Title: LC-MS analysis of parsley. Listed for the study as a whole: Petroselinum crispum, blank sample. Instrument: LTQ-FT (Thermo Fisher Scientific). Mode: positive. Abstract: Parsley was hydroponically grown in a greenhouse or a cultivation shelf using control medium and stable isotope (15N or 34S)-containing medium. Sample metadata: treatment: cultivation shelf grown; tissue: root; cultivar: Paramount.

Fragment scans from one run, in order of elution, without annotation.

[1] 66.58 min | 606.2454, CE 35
503.2694	8
504.4068	5
531.1967	100
532.2142	42
588.3890	8
589.3317	9

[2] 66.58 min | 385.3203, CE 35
177.1027	4
188.0553	9
189.0770	10
327.3328	100
328.2916	34

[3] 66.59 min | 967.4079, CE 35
491.0678	30
541.3310	29
639.1869	27
646.7481	30
693.3410	43
769.4989	27
837.3300	27
894.0202	60
904.8251	51
923.0975	50
924.0403	38
942.2830	63
948.9072	87
949.5478	100

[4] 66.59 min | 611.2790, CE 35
562.4158	4
579.3808	100
592.4299	10
593.3168	14

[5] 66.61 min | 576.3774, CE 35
177.0457	79
248.2409	32
286.2912	7
300.3698	12
305.3193	6
312.3632	24
328.2745	7
329.3019	100
400.4783	12
453.4783	6
493.3741	8
558.4673	17
559.5093	6
567.2448	6

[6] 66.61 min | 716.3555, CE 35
410.4501	4
569.4192	15
570.4704	100
571.4295	39
588.3345	10

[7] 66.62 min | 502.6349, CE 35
357.2925	9
388.2267	23
428.4408	26
444.3729	16
447.3402	10
457.3328	17
466.9965	12
470.1221	17
473.9830	10
478.1180	17
484.3975	100
485.4327	20
491.9245	13
493.4571	45

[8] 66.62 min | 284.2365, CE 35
134.0560	36
159.0445	7
160.1006	14
172.0583	29
184.2093	10
185.1616	11
186.0736	20
199.0394	9
200.1720	11
231.1033	18
249.1391	38
256.2391	12
266.1629	35
267.1636	100

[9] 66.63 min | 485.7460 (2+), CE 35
308.1103	8
394.3326	4
411.4534	4
453.6642	5
467.4701	23
476.4802	100
663.4398	11
694.0121	6
712.3933	6
805.4191	8
823.4778	13
841.4158	23

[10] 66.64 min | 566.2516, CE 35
177.0673	22
271.1099	9
273.1675	7
288.0768	14
306.1340	100
324.0674	76
401.3898	17
404.2455	13
419.2438	41
437.1695	19
473.3642	9
491.4109	8
522.3522	60
548.2616	85

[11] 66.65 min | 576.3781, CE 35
176.9976	71
248.1288	34
286.2433	7
300.3538	8
305.2749	6
312.2776	23
329.2425	100
331.3856	20
411.3213	8
548.4792	4
558.2716	11
566.9106	4

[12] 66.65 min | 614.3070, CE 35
419.2910	11
433.3843	11
443.6725	14
467.2051	30
485.5472	11
499.5045	12
540.5115	16
564.3189	18
569.7205	10
577.4766	13
581.4318	53
582.3093	12
595.4647	100
596.4329	95
